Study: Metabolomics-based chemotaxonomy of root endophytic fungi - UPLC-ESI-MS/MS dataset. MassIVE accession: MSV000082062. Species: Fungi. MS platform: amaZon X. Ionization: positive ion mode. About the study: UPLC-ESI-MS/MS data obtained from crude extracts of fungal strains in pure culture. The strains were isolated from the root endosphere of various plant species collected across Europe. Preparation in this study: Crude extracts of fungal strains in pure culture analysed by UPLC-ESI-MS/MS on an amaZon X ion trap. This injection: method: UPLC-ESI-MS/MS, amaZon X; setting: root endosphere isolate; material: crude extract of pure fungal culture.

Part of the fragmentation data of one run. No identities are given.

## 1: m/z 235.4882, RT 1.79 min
m/z,Int.
105.1014,11
119.0497,10
147.1510,25
157.0482,50
159.1158,100
161.1616,15
173.0624,24
175.1036,59
176.0806,34
179.0898,17
185.0717,55
189.1319,67
189.9438,37
191.1269,84
193.1090,29
193.9352,12
202.0713,17
203.0784,67
207.1180,53
216.1269,14
216.9918,25
218.9799,15

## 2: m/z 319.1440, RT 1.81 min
m/z,Int.
211.0742,28
219.0122,23
231.0774,9
241.0756,6
247.0756,5
265.0611,11
267.0456,6
283.0818,27
299.1083,21
299.3291,5
300.1088,6
301.0578,100
302.1624,10

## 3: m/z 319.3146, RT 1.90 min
m/z,Int.
211.0696,37
219.0355,14
231.1204,5
241.0795,10
247.0568,5
265.0984,10
283.1085,24
299.1124,9
300.1307,8
301.0932,100
302.0734,19

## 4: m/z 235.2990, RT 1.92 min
m/z,Int.
133.1301,13
139.0345,17
141.0409,13
147.0910,15
157.0517,21
159.0875,100
161.0898,32
165.0987,14
173.0893,15
175.1328,48
176.0846,24
185.1377,37
189.1165,71
189.9567,29
191.1095,68
193.0923,24
203.0774,54
205.0007,15
207.0157,39
216.0217,28
217.0855,54
218.9967,29

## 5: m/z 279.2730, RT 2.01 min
m/z,Int.
107.1343,26
119.1613,19
123.1259,22
133.1178,19
145.0607,38
148.0376,18
148.9523,41
166.9950,23
177.0641,21
181.0133,22
189.9988,19
201.1844,19
205.0041,27
206.9723,31
208.0539,99
209.1032,29
219.0239,100
243.1933,20
249.9157,28
259.0220,41
259.2145,23
261.1132,43

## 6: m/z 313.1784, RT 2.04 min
m/z,Int.
123.0959,43
138.0532,23
176.0529,21
183.0123,23
219.0111,100
237.1790,51
237.9138,27
239.2204,42
250.1781,20
252.9745,29
256.1414,25
257.2614,27
265.2190,19
277.1961,33
278.9984,23
283.0987,22
285.0084,28
293.0357,56
294.1440,52
295.1160,22
299.9881,24
306.0549,39

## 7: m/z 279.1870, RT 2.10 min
m/z,Int.
124.0169,18
137.0310,28
145.1571,17
149.0082,29
159.1427,30
163.0813,16
173.1335,20
177.0697,34
181.0520,45
193.0578,18
204.8755,20
208.0511,100
209.0341,20
219.0451,62
220.1209,24
233.0123,17
241.2426,20
243.2452,44
247.0397,18
259.1276,30
260.0457,36
261.1372,54

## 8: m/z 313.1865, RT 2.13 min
m/z,Int.
109.1424,47
160.0217,26
169.0811,54
187.1792,26
219.0318,100
237.1253,57
239.2280,41
251.9799,45
257.3105,37
265.0930,36
266.1416,28
266.8655,24
268.9284,26
270.9453,25
275.0551,25
277.0129,26
293.0267,77
294.0271,74
295.1296,73
295.9613,31
296.2661,37
297.0645,34

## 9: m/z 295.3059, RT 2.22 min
m/z,Int.
161.0980,100
181.0364,15
183.0464,15
199.2224,9
221.0793,13
235.9480,18
236.2036,11
248.0742,12
249.0675,12
249.9805,9
252.9312,13
259.0678,31
261.2676,10
265.0042,12
276.0880,37
277.0461,74
277.2510,10
277.7874,11
278.9172,20
283.1123,15
285.2405,18
292.1793,12

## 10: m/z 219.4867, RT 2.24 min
m/z,Int.
107.1261,41
125.1388,33
176.0221,29
178.8654,48
191.0687,100
199.0164,28
201.1179,86
209.8634,34
210.1227,49
216.0279,30

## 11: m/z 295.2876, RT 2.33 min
m/z,Int.
133.0994,14
161.1084,88
165.0476,18
179.0207,21
181.0595,16
201.9904,11
203.1188,19
219.8818,13
235.9932,34
239.0763,12
248.2319,13
249.1322,11
251.0104,11
251.9293,12
257.9878,18
259.1873,14
275.1797,22
276.1019,19
277.0549,100
277.2210,20
278.0389,15
279.0208,15

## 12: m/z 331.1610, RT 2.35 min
m/z,Int.
169.0131,31
171.0559,4
219.0494,5
233.9908,4
237.1933,11
255.1465,5
259.9529,4
293.0786,7
300.1302,15
311.1322,19
311.9296,4
312.2926,12
313.0901,100
313.3735,21
314.0970,14
320.1232,4

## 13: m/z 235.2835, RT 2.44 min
m/z,Int.
109.1053,14
131.1028,26
142.0419,12
147.1398,32
157.1262,36
159.1125,100
161.0717,18
173.0567,17
174.1094,29
175.1326,61
176.1047,23
185.0365,43
189.0930,58
189.9473,18
191.1019,75
202.0679,11
203.0533,28
205.0941,13
207.0317,32
215.1232,14
217.1147,31
219.0219,26

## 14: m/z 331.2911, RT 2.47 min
m/z,Int.
169.0463,12
218.9475,6
271.0891,5
300.0667,10
311.2164,8
312.2178,10
313.1185,100
314.0974,18

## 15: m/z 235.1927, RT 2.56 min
m/z,Int.
131.0433,21
139.0088,18
147.1604,44
151.1235,27
157.0798,31
159.1329,96
161.0414,18
173.9933,19
175.0782,54
176.0996,39
185.0706,57
189.1392,94
190.0576,22
191.1053,100
193.1181,31
203.0839,53
205.0271,22
206.9772,36
207.1859,23
215.0213,16
217.0719,34
219.0840,31

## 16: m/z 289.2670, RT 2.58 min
m/z,Int.
156.0887,5
171.1146,7
211.1171,66
212.0497,5
225.0993,6
229.0530,8
230.0465,7
233.7747,7
239.1743,5
241.0054,12
243.0678,4
253.0885,10
259.0118,6
261.1770,16
266.8341,4
268.1475,4
269.0865,19
270.1471,27
271.0698,100
271.8518,8
272.1468,9
285.2095,5

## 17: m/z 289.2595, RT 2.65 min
m/z,Int.
171.0944,7
177.1406,4
206.9554,5
211.0461,68
212.8882,4
216.2409,4
225.0202,17
232.9910,5
241.0078,9
252.9940,7
253.2348,4
258.8364,4
261.2419,13
266.8524,5
269.0811,17
270.0395,14
271.0512,100
272.0657,9

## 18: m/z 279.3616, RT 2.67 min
m/z,Int.
143.0218,13
149.0544,57
163.1501,18
165.1277,25
173.1173,23
177.0651,27
180.0773,37
181.0256,21
188.0216,22
191.1175,16
204.9750,18
207.0668,29
208.0689,100
218.9852,93
220.0207,37
233.9756,23
248.9957,14
249.9027,15
259.0303,16
260.0180,47
261.1292,37
261.9534,22

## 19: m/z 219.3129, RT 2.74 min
m/z,Int.
140.9187,100
154.9906,42
163.0530,43
170.9652,55
176.0493,59
191.0189,59
193.9138,68
202.0244,76
203.0216,51
212.0530,48

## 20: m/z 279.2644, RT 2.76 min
m/z,Int.
134.9897,18
147.1285,15
148.9989,36
181.0037,28
191.0793,17
203.0624,30
204.9596,22
207.2128,19
208.0716,91
218.9951,100
220.0490,56
225.9141,15
231.1080,16
242.9975,14
243.2414,17
247.0216,20
251.0700,15
258.9879,62
260.0165,35
261.0864,73
262.1006,23
263.2415,14

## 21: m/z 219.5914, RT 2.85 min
m/z,Int.
140.9592,64
149.0671,51
161.0590,84
196.0140,72
196.8344,50
200.1042,64
201.1163,89
202.1108,100
207.9905,63

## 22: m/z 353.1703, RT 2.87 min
m/z,Int.
219.0234,13
307.0960,100
334.1105,13
335.1011,9
336.1446,6

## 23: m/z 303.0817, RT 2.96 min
m/z,Int.
195.0763,4
265.0758,9
283.0699,28
284.1094,14
285.0894,100
286.1536,7

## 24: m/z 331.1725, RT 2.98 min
m/z,Int.
169.0553,16
311.1447,5
312.1257,6
313.0862,100
314.1087,14

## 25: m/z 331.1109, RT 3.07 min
m/z,Int.
169.0534,14
267.0749,6
285.0917,8
312.2617,5
313.0985,100
314.0813,15

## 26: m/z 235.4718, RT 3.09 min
m/z,Int.
131.0271,33
147.1819,23
151.0496,17
157.0871,49
159.1435,89
160.0405,13
163.1122,15
175.0899,65
176.1925,17
177.0462,12
179.0986,23
185.0236,35
189.0858,100
189.9427,66
191.0929,82
193.0736,18
203.0862,65
205.1122,29
206.9765,37
216.0533,40
217.0735,45
218.9934,39

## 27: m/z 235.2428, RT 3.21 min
m/z,Int.
131.0967,19
139.1308,32
144.0293,16
147.0860,39
151.0624,17
157.1502,59
159.0869,100
167.1093,18
173.0468,17
175.0333,92
176.0761,45
185.0866,27
189.1214,78
189.9099,31
191.1113,48
193.1439,26
203.0422,44
207.1347,55
215.1109,39
216.0613,51
217.1315,47
219.0338,37

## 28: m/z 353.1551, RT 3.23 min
m/z,Int.
219.0410,12
220.0207,4
291.1768,6
307.0765,100
333.1079,16
334.0735,20
335.0453,11
336.0920,5
341.3348,5

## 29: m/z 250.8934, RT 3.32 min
m/z,Int.
139.0826,8
141.0918,6
161.0425,11
165.1376,6
167.0454,6
173.1199,31
187.0755,11
189.9934,6
203.2014,6
205.0066,6
207.0510,14
209.1382,6
213.0045,5
215.0610,49
217.1588,7
221.1048,22
226.9460,11
231.0493,32
232.0714,44
232.2617,7
233.0864,100
236.0022,29

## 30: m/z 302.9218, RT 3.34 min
m/z,Int.
265.0799,6
283.0663,100
284.0807,22
285.0712,15

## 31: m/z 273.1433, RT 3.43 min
m/z,Int.
144.1277,17
159.1379,4
195.0791,12
209.0869,7
210.9731,7
212.1265,4
225.0832,10
237.0406,22
253.0725,6
255.0871,100
256.1122,14

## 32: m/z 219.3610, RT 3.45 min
m/z,Int.
121.9592,55
135.1063,65
155.0951,57
182.0797,78
189.0457,100
189.9031,89
191.0547,88
195.1147,75
199.0768,74
200.1574,93

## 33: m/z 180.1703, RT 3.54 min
m/z,Int.
113.9309,9
136.8969,9
152.1130,24
160.0519,100
161.9975,71
162.1822,27
163.0568,20
168.9412,20
171.1011,27
177.8988,22

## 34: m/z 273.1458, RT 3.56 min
m/z,Int.
113.0217,10
144.0790,47
157.0529,11
169.1707,10
178.0415,9
190.9868,12
209.1240,10
211.1302,10
213.2201,10
224.9851,12
226.1071,16
228.8695,14
237.1384,25
243.8849,12
250.1195,8
252.7719,11
253.0275,36
253.8468,15
254.2133,15
255.0876,100
256.0884,21
266.8347,10

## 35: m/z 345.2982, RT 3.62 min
m/z,Int.
169.0667,20
313.0981,100
314.1072,17
327.1317,11

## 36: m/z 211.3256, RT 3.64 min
m/z,Int.
113.0245,12
137.0859,30
138.1300,14
149.0629,20
150.1956,13
163.0986,24
163.9281,25
181.1082,19
183.1179,100
191.0767,22
192.0881,27
193.1278,33
194.1251,21

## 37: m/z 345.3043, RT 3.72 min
m/z,Int.
169.0921,15
313.0803,100
314.1084,15
327.1160,8

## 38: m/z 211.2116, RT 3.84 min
m/z,Int.
127.0216,11
136.9900,6
138.1751,28
139.1661,9
145.0221,7
149.0527,9
151.1157,6
154.1480,14
154.9964,8
155.1642,14
165.1779,6
166.1756,10
167.0866,26
168.9901,7
182.2093,9
183.1713,100
186.1460,6
191.0876,19
192.1008,9
193.0455,32
193.8875,15

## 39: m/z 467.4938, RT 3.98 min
m/z,Int.
332.0468,44
333.0782,41
334.1310,68
335.0126,50
336.0446,36
394.2050,49
407.0152,37
408.1589,47
423.1743,68
424.1719,49
430.0905,45
431.0852,47
433.0789,39
437.1612,61
443.0366,73
448.1580,100
448.7878,53
449.1399,56
450.1292,100
451.1217,51
453.9277,41
457.1813,39

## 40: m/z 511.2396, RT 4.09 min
m/z,Int.
345.1475,32
437.2315,43
439.8942,36
447.0213,37
449.1976,55
464.9841,42
467.1109,100
467.2630,41
468.1951,46
473.1775,32
477.9019,32
478.4482,91
479.2154,34
481.1266,63
491.3733,78
491.9878,76
492.2897,38
492.8264,96
493.1223,81
494.0872,48
496.0200,38
504.5532,32

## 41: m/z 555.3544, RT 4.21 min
m/z,Int.
216.9908,23
344.1378,21
372.1685,22
416.1481,22
446.4959,30
485.0841,25
490.9558,22
491.2610,57
491.8725,33
492.3214,39
511.1577,100
511.3704,37
516.8462,26
517.7838,28
519.2098,23
519.8402,29
520.9573,37
521.9600,28
522.9897,26
532.2092,26
532.8073,28
537.0696,33

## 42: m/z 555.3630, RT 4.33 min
m/z,Int.
285.0408,33
405.2530,41
424.1035,31
425.1725,82
465.2132,34
484.0103,40
490.0329,31
491.1732,28
493.0668,40
494.9570,32
496.9963,27
509.0846,30
511.1896,60
513.0977,33
516.0234,34
517.9819,85
519.0087,56
536.0058,63
537.2163,75
538.0790,100
539.0648,81
546.1326,35

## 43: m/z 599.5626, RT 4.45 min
m/z,Int.
340.1162,46
439.0107,51
466.2505,58
501.4415,51
510.0275,35
512.9906,36
516.1028,48
520.6689,37
521.3882,45
534.8765,98
538.2606,40
549.8536,57
552.1097,54
553.0802,41
555.0457,65
562.1444,48
563.4204,48
565.2047,69
580.0259,34
580.2608,53
582.1729,100
583.2572,46

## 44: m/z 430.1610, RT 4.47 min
m/z,Int.
185.0695,15
248.0014,23
249.0233,17
265.9807,9
267.1011,11
268.0912,9
309.1410,7
365.1280,6
367.1627,7
384.1707,8
386.2944,13
393.0760,6
394.2560,7
395.0582,15
397.3221,10
410.2572,27
411.1823,15
412.2745,84
412.4186,9
413.2795,49
414.2354,11
428.2473,100

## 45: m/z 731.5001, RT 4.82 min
m/z,Int.
226.0880,36
244.1276,63
340.1244,71
488.1912,100
489.2180,37
637.6396,34
653.9379,61
666.9680,55
671.2562,33
684.2928,48
685.1945,36
687.2684,55
693.8469,64
694.0757,34
695.1537,32
697.4887,48
699.0898,32
701.6160,31
710.6071,45
711.2689,51
712.1144,78
714.1096,43

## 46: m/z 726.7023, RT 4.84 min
m/z,Int.
484.1653,6
621.2711,4
662.9952,4
679.1743,6
679.9154,4
690.1611,4
691.3519,4
692.4614,4
707.1508,12
708.2987,4
709.3261,100
710.2728,19

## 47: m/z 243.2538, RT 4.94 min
m/z,Int.
135.0199,5
169.1889,19
172.1200,100
174.0213,13
177.1467,19
183.0844,17
187.9598,9
200.0297,28
209.0221,21
215.9811,60
223.9121,17
224.9892,4

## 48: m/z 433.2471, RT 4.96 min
m/z,Int.
195.1239,41
196.1606,5
223.1230,100
224.1123,10
251.1179,42
252.1125,7
397.1572,7
415.1380,15

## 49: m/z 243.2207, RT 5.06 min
m/z,Int.
116.9906,23
129.0842,17
153.0531,18
166.1155,18
168.0529,86
172.0250,28
172.2133,19
177.0799,35
186.0992,44
200.0300,41
209.1656,20
211.1155,20
212.0793,65
214.1470,17
215.0200,30
216.1084,48
223.0308,100
224.1222,77
225.1169,71
226.9141,19

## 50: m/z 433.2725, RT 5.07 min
m/z,Int.
195.1572,46
223.0985,100
224.0793,22
242.9392,5
251.1094,49
252.1410,12
269.1636,5
341.1384,5
342.1440,15
343.1089,5
355.1967,8
387.1525,5
395.0915,5
396.9266,7
397.1715,8
399.2219,6
413.2165,17
413.3943,9
414.1670,20
415.1581,44
416.1658,20
431.3056,8

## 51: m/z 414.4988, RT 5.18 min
m/z,Int.
129.0332,6
143.0427,10
145.0707,22
146.1008,6
155.0829,13
157.0947,10
159.1130,5
171.1163,7
178.1618,6
181.1133,8
225.1355,5
253.2122,9
287.2508,10
343.2540,57
344.2322,10
381.1166,6
396.3154,100
397.3184,16
398.2533,39
399.3074,38
403.9958,6
412.2690,23

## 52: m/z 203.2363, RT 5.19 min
m/z,Int.
109.1484,64
121.1465,30
147.0887,33
156.1157,22
159.1268,43
160.9554,100
173.8561,42

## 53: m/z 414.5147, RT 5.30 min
m/z,Int.
159.1456,15
211.0510,27
223.0859,18
251.1337,18
271.0889,28
302.9489,18
343.3703,40
344.1958,49
359.1364,15
368.2520,36
377.1999,23
384.2250,16
394.2607,17
395.2015,35
395.9134,18
396.2767,100
397.0833,24
398.3673,32
399.2162,20
405.9886,17
408.8362,17
412.2870,26

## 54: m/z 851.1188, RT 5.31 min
m/z,Int.
396.3292,24
558.3389,9
704.4185,100
705.3756,54
706.4274,12

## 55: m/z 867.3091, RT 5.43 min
m/z,Int.
380.2714,8
394.2492,6
396.3579,5
412.3459,33
413.2690,9
413.4536,8
414.3275,24
415.3200,7
576.3733,10
720.3718,91
720.5630,16
721.4100,39
722.4396,100
723.3661,34
727.6835,5
807.9614,5
848.4331,5
849.3146,4
850.4136,15
858.7095,6
864.4050,7
865.4539,8

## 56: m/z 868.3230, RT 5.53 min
m/z,Int.
378.3585,13
414.3145,21
415.3232,6
576.3341,6
722.3961,100
722.5650,7
723.3813,42
724.3929,11
850.4779,11
851.4481,5
866.4581,5

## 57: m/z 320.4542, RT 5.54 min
m/z,Int.
261.0443,12
263.0180,8
272.0506,7
273.0208,7
301.0427,100
302.0231,19
303.9951,12

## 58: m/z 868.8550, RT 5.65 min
m/z,Int.
378.3321,9
396.3544,6
414.3089,36
415.3362,7
416.2925,8
720.4930,4
722.4514,100
723.4208,47
724.3875,51
850.4753,39
851.4818,16
866.4482,30

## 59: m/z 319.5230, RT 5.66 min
m/z,Int.
219.0158,15
263.0813,6
271.9895,8
273.0159,6
301.0132,100
302.0676,17
303.9451,5

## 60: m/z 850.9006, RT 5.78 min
m/z,Int.
364.2681,7
378.3831,5
379.2141,5
396.2697,22
397.3319,6
398.3311,9
704.4095,100
705.3965,35
706.4254,58
707.4597,5
848.5025,8

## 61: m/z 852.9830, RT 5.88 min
m/z,Int.
398.3035,24
399.3165,4
706.4343,100
707.3654,31
708.4065,13

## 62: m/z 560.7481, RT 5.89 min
m/z,Int.
380.3082,8
398.3296,100
399.2928,25
400.2533,12

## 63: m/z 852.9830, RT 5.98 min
m/z,Int.
398.3476,20
399.3360,7
706.4471,100
707.4070,51
708.3952,9
